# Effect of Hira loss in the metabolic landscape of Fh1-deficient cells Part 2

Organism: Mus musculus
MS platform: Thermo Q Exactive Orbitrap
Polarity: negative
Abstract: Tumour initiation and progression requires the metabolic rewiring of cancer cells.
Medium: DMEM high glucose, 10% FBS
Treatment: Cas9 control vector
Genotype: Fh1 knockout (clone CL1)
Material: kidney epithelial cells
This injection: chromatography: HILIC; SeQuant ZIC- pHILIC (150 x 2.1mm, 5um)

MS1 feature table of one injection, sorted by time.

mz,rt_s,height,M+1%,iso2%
128.053,271,2.7e5,-,-
297.071,271,1.3e5,-,-
122.976,271,8.1e4,-,-
126.020,273,1.7e5,-,-
190.010,273,1.3e5,-,-
317.079,274,3.7e5,-,-
189.088,274,3.1e5,-,-
130.095,274,2.0e5,-,-
215.104,274,1.0e5,-,-
149.061,274,8.6e4,-,-
116.072,275,3.2e5,-,-
178.072,275,2.8e5,-,-
174.041,275,1.2e5,-,-
219.164,275,1.1e5,-,-
320.123,275,9.0e4,-,-
87.009,276,4.7e5,-,-
130.102,276,2.0e5,-,-
130.079,276,1.4e5,-,-
189.077,276,8.8e4,-,-
132.094,278,1.5e5,-,-
170.079,278,1.3e5,-,-
241.218,278,9.5e4,-,-
130.082,279,4.7e5,-,-
144.030,279,4.5e5,-,-
130.071,279,3.1e5,-,-
130.105,279,2.9e5,-,-
126.020,279,2.4e5,-,-
104.035,279,2.1e5,-,-
71.014,279,1.9e5,-,-
201.077,279,1.6e5,-,-
310.130,279,1.3e5,-,-
328.156,279,1.3e5,-,-
325.156,279,9.6e4,-,-
319.131,279,8.2e4,-,-
195.044,279,8.1e4,-,-
98.025,280,9.1e5,-,-
73.030,280,8.8e5,-,-
116.035,280,6.9e5,-,-
130.092,280,4.9e5,-,-
130.083,280,3.9e5,-,-
74.991,280,2.4e5,-,-
386.183,280,1.9e5,-,-
342.135,280,1.1e5,-,-
130.047,280,9.3e4,-,-
253.050,280,8.5e4,-,-
148.040,281,7.9e5,-,-
130.104,281,3.4e5,-,-
206.047,281,2.4e5,-,-
130.073,281,1.8e5,-,-
130.075,281,1.2e5,-,-
139.051,281,9.8e4,-,-
111.045,281,9.4e4,-,-
153.072,281,8.5e4,-,-
355.098,283,1.3e5,-,-
219.185,283,1.1e5,-,-
237.092,283,1.0e5,-,-
94.038,284,1.9e5,-,-
199.098,284,1.1e5,-,-
147.049,285,6.7e5,-,-
377.143,285,2.3e5,-,-
133.087,285,1.7e5,-,-
250.037,287,1.6e5,-,-
467.184,287,1.4e5,-,-
188.076,287,1.3e5,-,-
219.164,287,1.1e5,-,-
283.069,288,1.5e5,-,-
299.068,288,1.1e5,-,-
116.035,289,6.8e5,-,-
267.074,289,1.8e5,-,-
357.134,289,1.1e5,-,-
343.064,289,1.0e5,-,-
176.002,289,1.0e5,-,-
300.120,289,8.1e4,-,-
148.037,290,1.7e5,-,-
115.921,290,1.6e5,-,-
231.024,290,1.5e5,-,-
74.025,292,2.4e5,-,-
148.050,292,2.2e5,-,-
185.057,292,9.4e4,-,-
148.041,293,8.4e5,-,-
265.148,293,1.2e5,-,-
232.026,293,9.8e4,-,-
207.044,293,9.8e4,-,-
223.109,294,9.6e4,-,-
203.067,295,9.6e5,8,-
124.991,295,8.9e5,-,-
219.099,295,3.7e5,-,-
337.088,295,3.1e5,-,-
188.036,295,3.0e5,-,-
261.055,295,1.2e5,-,-
127.051,295,9.2e4,-,-
322.009,297,7.1e5,-,-
297.095,297,3.4e5,20,-
96.009,297,3.3e5,-,-
173.057,297,2.3e5,-,-
173.082,297,1.4e5,-,-
490.110,297,1.4e5,-,-
530.165,297,1.3e5,-,-
164.039,297,1.3e5,-,-
359.070,297,1.2e5,-,-
303.145,297,1.1e5,-,-
268.003,297,9.9e4,-,-
570.220,297,9.3e4,-,-
167.035,297,9.1e4,-,-
318.149,297,8.5e4,-,-
324.005,297,8.2e4,-,-
121.051,298,6.1e5,-,-
359.132,298,5.4e5,-,-
100.041,298,3.5e5,-,-
233.021,298,2.1e5,-,-
340.132,298,1.6e5,-,-
147.030,298,1.2e5,-,-
294.180,298,1.1e5,-,-
244.032,298,1.1e5,-,-
404.188,299,1.1e6,27,-
116.929,299,3.2e5,-,-
149.043,299,2.4e5,-,-
170.082,299,1.4e5,-,-
190.044,299,1.3e5,-,-
242.104,299,1.0e5,-,-
187.061,299,8.7e4,-,-
176.056,300,1.3e5,-,-
369.134,303,1.3e5,-,-
219.186,303,1.1e5,-,-
374.116,304,2.2e5,-,-
444.199,304,1.3e5,-,-
139.023,304,8.7e4,-,-
224.093,305,8.2e4,-,-
392.127,308,1.7e5,25,-
240.144,308,1.1e5,-,-
155.046,309,1.2e5,-,-
411.090,309,8.2e4,-,-
73.030,310,8.4e5,-,-
85.030,310,5.6e5,-,-
626.263,310,1.0e5,-,-
215.093,310,9.5e4,-,-
256.094,312,2.7e5,-,-
219.138,312,8.8e4,-,-
225.056,313,2.0e5,-,-
194.906,313,1.4e5,-,-
128.072,313,9.8e4,-,-
851.332,314,1.3e5,-,-
244.119,314,1.1e5,-,-
323.042,314,1.1e5,-,-
215.067,314,1.0e5,-,-
142.066,314,8.5e4,-,-
98.025,315,6.2e5,-,-
116.051,315,2.3e5,-,-
655.228,315,2.2e5,37,-
306.077,315,2.0e5,-,-
285.094,315,8.8e4,-,-
407.173,317,1.1e6,22,4
640.243,317,6.3e5,39,9
625.259,317,3.0e5,-,-
226.084,317,1.6e5,-,-
424.173,317,1.2e5,28,-
225.065,318,6.5e5,14,-
85.030,318,5.7e5,6,-
377.048,318,3.8e5,15,-
204.080,318,1.5e5,-,-
222.098,318,1.4e5,-,-
259.130,318,9.8e4,-,-
288.060,319,1.5e5,-,-
866.316,319,1.3e5,-,-
139.007,319,1.2e5,-,-
301.060,319,1.2e5,-,-
219.164,319,1.1e5,-,-
203.075,319,1.1e5,-,-
273.077,319,8.9e4,-,-
451.137,320,1.3e5,-,-
534.130,323,9.8e4,-,-
255.110,324,1.5e5,-,-
274.105,325,8.8e4,-,-
436.153,327,1.1e5,-,-
113.036,328,5.5e5,-,-
83.025,328,1.1e5,-,-
137.036,328,1.1e5,-,-
106.041,328,8.5e4,-,-
265.057,329,1.2e5,-,-
73.030,331,8.6e5,5,-
389.159,332,1.6e5,-,-
309.059,334,1.6e5,-,-
85.030,336,5.2e5,-,-
129.056,336,3.8e5,-,-
242.078,337,9.9e4,-,-
344.067,337,9.0e4,-,-
127.040,339,1.0e5,-,-
180.034,343,4.5e5,-,-
146.082,344,3.5e5,-,-
219.165,344,1.1e5,-,-
85.030,346,5.3e5,-,-
272.019,347,1.2e5,-,-
215.047,347,9.5e4,-,-
129.056,350,3.6e5,-,-
73.030,351,8.5e5,-,-
152.996,351,1.6e5,-,-
390.189,351,1.1e5,-,-
116.067,351,9.0e4,-,-
116.080,352,2.6e5,-,-
153.031,352,8.9e4,-,-
156.067,355,2.0e5,-,-
283.078,355,1.9e5,-,-
381.204,356,2.7e5,24,-
225.100,356,1.4e5,-,-
256.060,356,9.0e4,-,-
129.056,357,3.6e5,-,-
116.067,357,2.0e5,-,-
144.030,357,9.4e4,-,-
310.130,358,1.3e5,-,-
222.098,358,1.1e5,-,-
342.135,358,1.1e5,-,-
290.030,358,9.2e4,-,-
115.921,360,1.8e5,-,-
111.009,360,9.4e4,-,-
235.122,360,9.0e4,-,-
87.009,361,4.5e5,-,-
172.958,361,3.4e5,-,-
175.072,361,2.8e5,-,-
265.148,361,1.2e5,-,-
123.902,361,1.1e5,-,-
116.085,361,8.6e4,-,-
315.002,361,8.3e4,-,-
233.078,362,4.5e5,13,-
143.046,362,2.5e5,-,-
156.067,362,2.4e5,-,-
95.980,362,9.4e4,-,-
105.019,363,2.0e5,-,-
403.184,363,1.3e5,-,-
144.067,363,1.2e5,-,-
96.978,363,8.4e4,-,-
130.087,365,9.8e5,-,-
171.066,365,5.2e5,-,-
296.074,365,3.7e5,-,-
206.067,365,2.3e5,-,-
117.069,365,1.4e5,-,-
269.055,365,1.4e5,-,-
467.184,365,1.3e5,-,-
328.156,365,9.4e4,-,-
325.156,365,9.0e4,-,-
380.187,366,8.3e4,-,-
167.058,367,4.1e5,-,-
74.991,367,2.2e5,-,-
123.116,367,2.1e5,-,-
116.075,367,2.0e5,15,-
226.109,367,1.9e5,-,-
343.064,367,1.3e5,-,-
260.129,368,1.5e5,-,-
76.970,370,8.2e4,-,-
206.047,371,4.2e5,-,-
116.080,371,2.9e5,-,-
155.108,371,1.5e5,-,-
73.030,372,8.7e5,5,-
85.030,372,5.7e5,-,-
125.125,372,4.0e5,16,-
355.098,372,2.0e5,-,-
116.059,372,1.0e5,-,-
116.084,372,8.8e4,-,-
130.087,373,8.9e5,-,-
148.040,373,7.4e5,-,-
114.056,373,3.2e5,-,-
377.143,373,3.1e5,-,-
171.078,373,1.2e5,-,-
168.078,373,1.0e5,-,-
286.138,373,8.0e4,-,-
312.012,375,8.1e4,-,-
96.009,376,3.4e5,-,-
250.037,376,2.1e5,-,-
307.167,376,1.1e5,-,-
185.118,377,9.5e4,-,-
262.145,377,8.9e4,-,-
118.051,378,2.7e5,-,-
149.046,378,9.3e4,-,-
421.169,378,8.4e4,-,-
214.057,380,1.1e5,-,-
187.038,380,8.7e4,-,-
321.167,382,3.8e5,17,-
145.062,382,1.4e5,-,-
80.917,383,4.0e5,-,-
101.024,383,3.1e5,-,-
173.043,383,1.1e5,-,-
78.919,385,4.8e5,-,-
311.116,385,2.9e5,-,-
389.194,385,2.1e5,19,-
310.120,385,8.1e4,-,-
362.150,387,1.5e5,-,-
266.125,387,1.5e5,-,-
78.919,389,9.1e5,-,-
130.087,389,7.0e5,-,-
85.030,389,5.2e5,5,-
109.041,389,1.6e5,-,-
169.066,389,1.0e5,-,-
232.985,392,7.7e5,7,-
230.987,392,6.9e5,-,-
98.025,395,6.8e5,-,-
219.187,395,1.2e5,-,-
73.030,396,8.1e5,-,-
302.007,396,1.2e5,-,-
99.020,396,9.0e4,-,-
295.084,399,9.4e4,-,-
237.092,399,8.8e4,-,-
267.963,400,1.3e5,-,-
167.851,400,1.2e5,-,-
461.130,401,1.5e5,23,-
269.961,401,1.2e5,-,-
300.009,401,1.1e5,-,-
224.763,401,9.8e4,-,-
169.850,402,1.7e5,-,-
142.917,404,9.2e5,-,-
140.919,404,9.1e5,-,-
290.007,404,3.3e5,-,-
180.842,404,1.6e5,-,-
73.030,405,8.3e5,-,-
87.009,405,4.1e5,-,-
85.030,406,5.2e5,-,-
80.965,406,2.8e5,-,-
182.825,406,1.6e5,-,-
180.827,406,8.0e4,-,-
222.765,407,1.3e5,-,-
219.167,407,1.0e5,-,-
244.171,407,9.0e4,-,-
142.917,409,8.7e5,-,-
292.005,409,3.5e5,-,-
566.039,409,2.5e5,36,-
463.128,409,1.5e5,-,-
178.844,409,1.4e5,-,-
122.033,409,1.2e5,-,-
106.041,409,1.2e5,-,-
98.025,411,6.7e5,-,-
112.052,411,4.5e5,-,-
254.882,413,3.0e5,-,-
564.041,413,1.5e5,-,-
303.681,413,9.0e4,-,-
123.902,414,1.1e5,-,-
252.884,415,2.4e5,-,-
568.037,416,1.4e5,-,-
148.040,419,7.4e5,-,-
224.013,419,2.2e5,-,-
74.991,419,2.2e5,-,-
213.784,419,1.2e5,-,-
178.815,419,1.0e5,-,-
317.051,420,1.4e5,-,-
319.049,421,1.7e5,-,-
73.030,423,8.5e5,-,-
484.115,423,2.0e5,27,94
83.025,423,9.1e4,-,-
103.999,424,3.8e5,-,-
169.834,424,3.1e5,-,-
138.875,424,1.4e5,-,-
349.963,424,8.8e4,-,-
167.837,425,2.8e5,-,-
121.030,426,1.1e6,-,-
136.892,426,5.8e5,-,-
171.832,426,1.6e5,-,-
80.917,428,6.6e5,-,-
92.928,428,4.4e5,-,-
132.900,428,1.0e5,-,-
363.972,429,1.6e5,-,-
361.975,429,1.5e5,-,-
575.060,429,9.3e4,-,-
573.063,429,9.3e4,-,-
78.919,430,7.7e5,-,-
121.030,431,1.1e6,-,-
304.016,431,3.4e5,-,-
136.878,431,1.5e5,-,-
517.101,431,1.4e5,-,-
73.030,433,7.6e5,-,-
108.022,433,8.6e4,-,-
92.928,434,6.4e5,-,-
101.024,434,4.2e5,-,-
515.104,434,1.6e5,-,-
215.011,434,1.3e5,-,-
443.166,434,9.2e4,-,-
440.165,435,8.8e5,-,-
113.025,435,5.7e5,-,-
417.189,435,3.2e5,-,-
248.973,435,2.5e5,-,-
258.057,435,8.1e4,-,-
152.872,436,1.2e5,-,-
315.094,436,9.7e4,-,-
134.865,438,2.6e5,-,-
135.895,438,2.6e5,-,-
457.146,438,2.2e5,-,-
217.016,438,2.1e5,-,-
422.159,438,9.0e4,-,-
668.233,438,8.5e4,-,-
214.999,439,3.9e5,-,-
71.014,439,3.2e5,-,-
154.037,439,2.9e5,-,-
459.143,439,1.3e5,-,-
113.025,440,6.9e5,4,-
101.024,440,4.7e5,-,-
441.169,440,2.9e5,-,-
306.013,440,2.8e5,-,-
149.046,440,1.7e5,-,-
214.992,440,9.6e4,-,-
245.044,441,4.4e5,-,-
187.109,441,1.1e5,-,-
128.072,441,1.0e5,-,-
161.046,443,8.3e5,-,-
256.060,443,2.4e5,-,-
